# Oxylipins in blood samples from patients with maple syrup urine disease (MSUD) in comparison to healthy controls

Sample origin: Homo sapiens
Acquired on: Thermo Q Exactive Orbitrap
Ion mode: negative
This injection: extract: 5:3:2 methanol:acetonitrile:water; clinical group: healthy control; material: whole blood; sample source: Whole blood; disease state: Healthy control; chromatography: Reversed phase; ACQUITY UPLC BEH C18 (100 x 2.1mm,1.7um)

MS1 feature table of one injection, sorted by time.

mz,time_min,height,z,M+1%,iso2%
156.085,1.04,8.1e4,-,-,-
126.935,1.04,2.8e5,-,-,-
202.098,1.04,1.9e5,-,-,-
343.978,1.04,1.4e5,-,-,-
215.103,1.04,1.3e5,-,-,-
415.842,1.04,1.1e5,-,-,-
137.054,1.04,1.0e5,-,-,-
195.113,1.04,1.0e5,-,-,-
165.085,1.04,9.2e4,-,-,-
149.054,1.04,9.1e4,-,-,-
182.081,1.04,8.6e4,-,-,-
214.073,1.04,8.5e4,-,-,-
249.099,1.04,7.6e4,-,-,-
354.910,1.04,7.2e4,-,-,-
148.963,1.05,2.2e5,-,-,-
128.932,1.05,2.1e5,-,-,-
248.900,1.05,8.9e4,-,-,-
121.059,1.05,8.6e4,-,-,-
216.124,1.05,6.9e4,-,-,-
158.924,1.05,2.4e5,-,-,-
175.013,1.05,9.0e4,-,-,-
227.104,1.05,7.9e4,-,-,-
364.877,1.06,9.4e4,-,-,-
170.081,1.06,8.2e4,-,-,-
229.109,1.06,2.3e5,-,-,-
208.072,1.06,1.1e5,-,-,-
182.056,1.06,9.2e4,-,-,-
139.039,1.06,7.2e4,-,-,-
185.042,1.07,1.7e5,-,-,-
122.984,1.07,1.3e5,-,-,-
346.126,1.07,8.7e4,-,-,-
150.946,1.07,8.2e4,-,-,-
495.043,1.07,7.7e4,-,-,-
264.940,1.07,2.7e5,-,-,-
178.948,1.07,8.2e4,-,-,-
127.039,1.08,1.3e5,-,-,-
247.013,1.08,1.2e5,-,-,-
294.146,1.08,7.2e4,-,-,-
109.028,1.09,1.0e5,-,-,-
191.082,1.09,8.5e4,-,-,-
